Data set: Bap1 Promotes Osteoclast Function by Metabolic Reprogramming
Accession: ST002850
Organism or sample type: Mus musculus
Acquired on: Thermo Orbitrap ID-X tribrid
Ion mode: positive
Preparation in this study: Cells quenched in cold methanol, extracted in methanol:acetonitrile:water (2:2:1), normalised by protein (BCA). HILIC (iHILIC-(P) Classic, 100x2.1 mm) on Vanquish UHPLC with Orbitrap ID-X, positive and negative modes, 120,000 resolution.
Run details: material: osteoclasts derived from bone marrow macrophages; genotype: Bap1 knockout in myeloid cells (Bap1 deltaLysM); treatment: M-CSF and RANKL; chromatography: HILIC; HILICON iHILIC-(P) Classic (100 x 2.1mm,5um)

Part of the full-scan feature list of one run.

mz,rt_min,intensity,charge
95.085,1.05,1.3e5,-
361.222,1.05,1.2e5,-
198.149,1.05,9.9e4,-
202.078,1.05,2.5e3,-
105.070,1.08,1.4e5,-
118.065,1.08,1.2e5,-
555.292,1.08,1.2e5,-
116.071,1.08,4.3e4,-
256.263,1.11,1.4e5,-
508.303,1.11,1.4e5,-
557.307,1.11,1.4e5,-
532.304,1.11,9.9e4,-
87.064,1.11,9.3e4,-
87.400,1.11,8.7e4,-
84.285,1.13,1.6e5,-
84.286,1.13,1.5e5,-
528.272,1.13,1.5e5,-
690.544,1.13,1.5e5,-
406.243,1.13,1.3e5,-
89.843,1.13,1.3e5,-
690.507,1.13,1.0e5,-
193.159,1.13,8.9e4,-
87.401,1.13,7.8e4,-
217.107,1.13,7.6e4,-
84.621,1.13,7.1e4,-
253.165,1.19,1.4e5,-
243.207,1.19,7.0e4,-
636.423,1.19,6.8e4,-
352.233,1.22,1.6e5,-
598.351,1.22,1.3e5,-
596.335,1.22,9.5e4,-
115.075,1.22,7.0e4,-
86.096,1.22,6.0e4,-
621.387,1.25,1.2e5,-
589.461,1.25,9.1e4,-
648.424,1.25,7.8e4,-
207.124,1.25,5.0e4,-
230.248,1.27,1.5e5,-
356.353,1.27,1.2e5,-
605.389,1.27,8.5e4,-
402.235,1.30,1.5e5,-
494.361,1.30,1.0e5,-
114.066,1.33,1.2e5,-
122.071,1.36,1.6e5,-
280.129,1.39,1.2e5,-
283.213,1.39,9.9e4,-
774.543,1.39,5.9e4,-
274.176,1.42,1.3e5,-
104.071,1.44,1.4e5,-
788.617,1.44,1.2e5,-
134.081,1.44,1.2e5,-
90.091,1.44,5.5e4,-
381.188,1.47,1.6e5,-
282.279,1.47,1.2e5,-
116.071,1.47,1.0e5,-
95.060,1.47,1.0e5,-
352.252,1.47,8.1e4,-
247.166,1.50,1.1e5,-
90.055,1.53,9.1e4,-
104.037,1.53,6.5e4,-
755.542,1.53,3.5e4,-
152.082,1.53,3.1e4,-
369.384,1.53,2.6e4,-
298.274,1.53,2.6e4,-
146.027,1.56,3.6e4,-
530.288,1.56,3.2e4,-
812.544,1.56,3.1e4,-
149.082,1.56,2.2e4,-
120.066,1.59,1.3e5,-
118.065,1.59,4.6e4,-
154.086,1.59,1.8e4,-
97.040,1.62,3.6e4,-
102.055,1.62,3.4e4,-
402.071,1.62,2.9e4,-
262.238,1.65,6.8e4,-
197.103,1.65,3.1e4,-
133.063,1.65,3.1e4,-
420.259,1.65,1.2e4,-
127.050,1.65,1.2e4,-
144.066,1.68,1.2e5,-
122.060,1.68,4.2e4,-
234.077,1.68,2.8e4,-
96.044,1.68,2.7e4,-
299.095,1.68,2.7e4,-
167.082,1.68,2.4e4,-
112.076,1.68,2.0e4,-
148.087,1.68,1.7e4,-
136.087,1.68,1.4e4,-
109.065,1.68,1.0e4,-
167.093,1.71,1.2e5,1
207.124,1.71,9.8e4,1
110.071,1.71,7.3e4,-
131.118,1.71,3.3e4,-
776.559,1.71,3.0e4,-
123.057,1.71,2.9e4,-
143.081,1.71,1.9e4,-
99.044,1.71,1.9e4,-
112.087,1.71,1.8e4,-
70.065,1.71,1.7e4,-
121.101,1.71,1.6e4,-
75.100,1.71,1.5e4,-
428.275,1.71,1.3e4,-
752.559,1.71,1.0e4,-
426.235,1.71,9.0e3,-
148.097,1.74,8.5e4,-
147.076,1.74,5.3e4,-
69.045,1.74,4.4e4,-
180.033,1.74,4.0e4,-
84.044,1.74,2.8e4,-
96.056,1.74,2.8e4,-
208.039,1.74,2.0e4,-
111.067,1.74,1.9e4,-
181.122,1.74,1.7e4,-
346.223,1.74,1.6e4,-
174.077,1.74,1.6e4,-
116.107,1.74,1.5e4,-
149.071,1.74,1.5e4,-
251.150,1.74,1.3e4,-
135.067,1.74,1.2e4,-
98.060,1.74,1.1e4,-
156.077,1.74,1.1e4,-
171.076,1.77,1.1e5,-
86.060,1.77,7.1e4,-
85.076,1.77,5.2e4,-
235.119,1.77,4.1e4,-
136.112,1.77,2.2e4,-
139.095,1.77,1.5e4,-
231.124,1.77,1.2e4,-
193.122,1.77,1.1e4,-
286.310,1.80,1.5e5,1
162.076,1.80,9.6e4,-
272.160,1.80,3.5e4,-
178.053,1.80,2.3e4,-
187.108,1.80,2.1e4,-
132.066,1.80,1.3e4,-
237.148,1.80,8.7e3,-
186.087,1.83,1.3e5,-
125.071,1.83,1.0e5,-
170.092,1.83,8.8e4,-
233.915,1.83,4.9e4,-
97.065,1.83,3.1e4,-
152.071,1.83,2.7e4,-
222.149,1.83,2.3e4,-
146.081,1.83,2.3e4,-
208.064,1.83,1.9e4,-
245.095,1.83,1.7e4,-
310.130,1.83,1.7e4,-
329.182,1.83,1.5e4,-
105.070,1.83,1.5e4,-
306.128,1.83,1.5e4,-
183.102,1.83,1.5e4,-
130.109,1.83,1.5e4,-
116.037,1.83,1.3e4,-
213.113,1.83,8.9e3,-
197.117,1.83,8.8e3,-
150.066,1.83,8.7e3,-
123.080,1.86,1.1e5,-
288.290,1.86,6.3e4,1
141.113,1.86,5.9e4,-
173.479,1.86,4.4e4,-
194.085,1.86,3.4e4,-
156.066,1.86,2.6e4,-
160.043,1.86,2.5e4,-
250.093,1.86,2.0e4,-
72.081,1.86,1.9e4,-
168.077,1.86,1.7e4,-
129.066,1.86,1.4e4,-
338.342,1.86,1.4e4,-
137.071,1.86,1.2e4,-
83.061,1.86,1.2e4,-
181.097,1.86,7.6e3,-
126.022,1.89,1.3e5,-
99.055,1.89,6.5e4,-
159.076,1.89,5.2e4,-
142.086,1.89,2.3e4,-
180.077,1.89,2.1e4,-
142.050,1.89,1.8e4,-
153.091,1.89,1.3e4,-
303.166,1.89,1.2e4,-
157.086,1.89,8.8e3,-
313.176,1.89,8.7e3,-
215.128,1.89,8.6e3,-
369.227,1.89,8.2e3,-
195.088,1.91,9.2e4,-
341.080,1.91,7.6e4,-
97.076,1.91,7.4e4,-
175.999,1.91,6.4e4,-
324.053,1.91,5.2e4,-
358.106,1.91,5.0e4,-
114.055,1.91,3.1e4,-
160.097,1.91,3.0e4,-
329.008,1.91,2.9e4,-
169.061,1.91,2.8e4,-
375.099,1.91,2.7e4,-
188.070,1.91,1.9e4,-
140.082,1.91,1.9e4,-
193.108,1.91,1.8e4,-
98.984,1.91,1.8e4,-
120.056,1.91,1.6e4,-
414.234,1.91,1.4e4,-
138.022,1.91,1.4e4,-
179.107,1.91,1.4e4,-
75.055,1.91,1.3e4,-
388.219,1.91,1.2e4,-
355.099,1.91,1.1e4,-
163.098,1.91,9.5e3,-
412.210,1.91,9.1e3,-
346.197,1.91,6.8e3,-
260.186,1.94,3.7e4,-
352.124,1.94,3.0e4,-
346.035,1.94,2.1e4,-
228.063,1.94,1.9e4,-
145.986,1.94,1.4e4,-
179.093,1.94,1.0e4,-
85.076,1.97,8.0e4,-
298.347,1.97,6.4e4,1
153.066,1.97,1.5e4,-
185.165,1.97,1.4e4,-
276.232,1.97,1.2e4,-
165.091,1.97,9.4e3,-
271.154,1.97,6.9e3,-
258.145,2.00,4.3e4,-
312.362,2.00,3.2e4,-
148.060,2.00,2.9e4,-
236.059,2.00,2.0e4,-
206.102,2.00,1.6e4,-
258.222,2.00,1.5e4,-
73.076,2.00,1.4e4,-
197.981,2.00,1.4e4,-
414.333,2.00,1.3e4,-
164.038,2.00,1.2e4,-
350.990,2.00,1.1e4,-
124.084,2.00,1.1e4,-
285.169,2.00,1.1e4,-
329.196,2.00,8.8e3,-
238.144,2.00,7.9e3,-
137.107,2.00,7.0e3,-
776.559,2.00,6.0e3,-
740.522,2.00,5.3e3,-
255.074,2.03,3.2e4,-
212.103,2.03,1.5e4,-
151.098,2.03,1.5e4,-
142.061,2.03,1.5e4,-
242.113,2.03,1.3e4,-
337.151,2.03,1.2e4,-
316.103,2.03,1.2e4,-
338.217,2.03,1.1e4,-
109.101,2.03,1.1e4,-
123.117,2.03,7.4e3,-
334.113,2.06,2.4e4,-
158.081,2.06,1.9e4,-
101.107,2.06,1.6e4,-
194.118,2.06,1.5e4,-
215.103,2.06,1.5e4,-
88.076,2.06,1.4e4,-
188.092,2.06,1.4e4,-
171.149,2.06,1.3e4,-
233.113,2.06,1.2e4,-
258.170,2.06,1.1e4,-
194.048,2.06,1.1e4,-
186.124,2.06,9.6e3,-
344.228,2.06,7.9e3,-
162.022,2.06,6.1e3,-
270.315,2.09,1.2e5,1
252.109,2.09,7.7e4,-
325.053,2.09,5.2e4,-
687.215,2.09,1.6e4,-
428.275,2.09,1.3e4,-
209.154,2.09,1.1e4,-
328.139,2.09,1.0e4,-
208.108,2.09,9.7e3,-
210.087,2.09,9.5e3,-
193.134,2.09,7.0e3,-
104.107,2.12,4.7e4,-
113.071,2.12,2.5e4,-
348.238,2.12,1.3e4,-
132.077,2.12,1.1e4,-
157.086,2.12,1.0e4,-
511.287,2.12,7.2e3,-
86.096,2.15,1.1e5,-
91.029,2.15,1.0e5,-
284.331,2.15,5.0e4,1
100.112,2.15,2.9e4,-
130.050,2.15,2.6e4,-
118.125,2.15,1.3e4,-
150.091,2.15,1.2e4,-
369.152,2.15,9.8e3,-
252.159,2.15,6.9e3,-
246.170,2.18,1.4e5,1
202.180,2.18,1.3e5,1
244.263,2.18,1.3e5,1
101.071,2.18,9.6e4,-
168.033,2.18,2.8e4,-
204.044,2.18,2.0e4,-
338.342,2.18,1.3e4,-
446.196,2.18,1.2e4,-
213.113,2.18,8.7e3,-
191.104,2.18,8.0e3,-
262.111,2.18,8.0e3,-
126.077,2.18,7.8e3,-
180.138,2.18,7.3e3,-
122.081,2.21,2.9e4,-
272.186,2.21,2.6e4,-
151.061,2.21,2.5e4,-
296.043,2.21,2.5e4,-
174.077,2.21,1.3e4,-
302.196,2.21,1.3e4,-
304.212,2.21,1.0e4,-
108.056,2.21,1.0e4,-
297.242,2.21,7.0e3,-
141.113,2.24,8.9e4,-
352.233,2.24,4.2e4,-
464.206,2.24,2.0e4,-
164.092,2.24,1.9e4,-
330.060,2.24,1.9e4,-
383.218,2.24,1.2e4,-
478.301,2.24,8.8e3,-
403.233,2.24,8.7e3,-
410.239,2.24,8.5e3,-
348.202,2.24,7.8e3,-
290.196,2.24,7.8e3,-
99.057,2.24,6.0e3,-
344.098,2.27,1.6e4,-
136.076,2.27,1.1e4,-
253.143,2.27,8.9e3,-
138.055,2.27,7.8e3,-
173.132,2.27,6.2e3,-
206.154,2.27,5.9e3,-
137.046,2.30,4.5e4,-
168.042,2.30,2.2e4,-
251.078,2.30,2.1e4,-
195.053,2.30,1.1e4,-
239.103,2.30,1.0e4,-
394.244,2.30,9.9e3,-
461.273,2.30,7.5e3,-
126.074,2.30,5.9e3,-
147.984,2.30,5.8e3,-
97.076,2.33,1.4e5,-
137.096,2.33,2.3e4,-
448.290,2.33,9.7e3,-
290.123,2.36,8.4e4,1
256.300,2.36,2.7e4,-
212.078,2.36,2.1e4,-
257.113,2.36,1.6e4,-
766.538,2.36,1.0e4,-
353.237,2.36,9.3e3,-
233.915,2.39,3.9e4,-
268.095,2.42,1.3e5,-
215.139,2.42,3.7e4,-
377.146,2.42,3.5e4,-
235.913,2.42,3.5e4,-
189.087,2.42,2.1e4,-
87.092,2.42,1.4e4,-
362.217,2.42,1.2e4,-
248.170,2.42,1.2e4,-
380.228,2.42,1.2e4,-
372.078,2.45,1.4e5,-
266.139,2.45,7.0e4,-
194.085,2.45,3.5e4,-
364.233,2.45,2.3e4,-
382.244,2.45,2.0e4,-
225.135,2.45,2.0e4,-
461.181,2.45,1.8e4,-
334.223,2.45,1.6e4,-
392.264,2.45,1.4e4,-
594.325,2.45,1.3e4,-
268.125,2.45,1.2e4,-
85.076,2.48,1.6e5,-
173.478,2.48,1.3e5,-
105.045,2.48,8.9e4,-
632.416,2.48,7.0e4,1
67.025,2.48,6.1e4,-
165.113,2.48,5.5e4,-
133.063,2.48,4.8e4,-
371.081,2.48,4.1e4,-
137.082,2.48,3.9e4,-
543.187,2.48,3.6e4,-
330.026,2.48,3.4e4,-
688.210,2.48,3.4e4,-
390.088,2.48,2.9e4,-
645.411,2.48,2.9e4,-
318.191,2.48,2.5e4,-
320.207,2.48,2.2e4,-
400.244,2.48,2.1e4,-
108.068,2.48,2.1e4,-
336.202,2.48,1.9e4,-
172.116,2.48,1.9e4,-
111.080,2.48,1.8e4,-
123.092,2.48,1.7e4,-
306.191,2.48,1.7e4,-
258.279,2.48,1.6e4,-
332.024,2.48,1.4e4,-
119.035,2.51,9.5e4,-
268.117,2.51,8.6e4,-
67.026,2.51,6.8e4,-
132.056,2.51,6.1e4,-
294.100,2.51,4.5e4,-
296.258,2.51,4.4e4,-
230.140,2.51,4.2e4,-
112.051,2.51,3.7e4,-
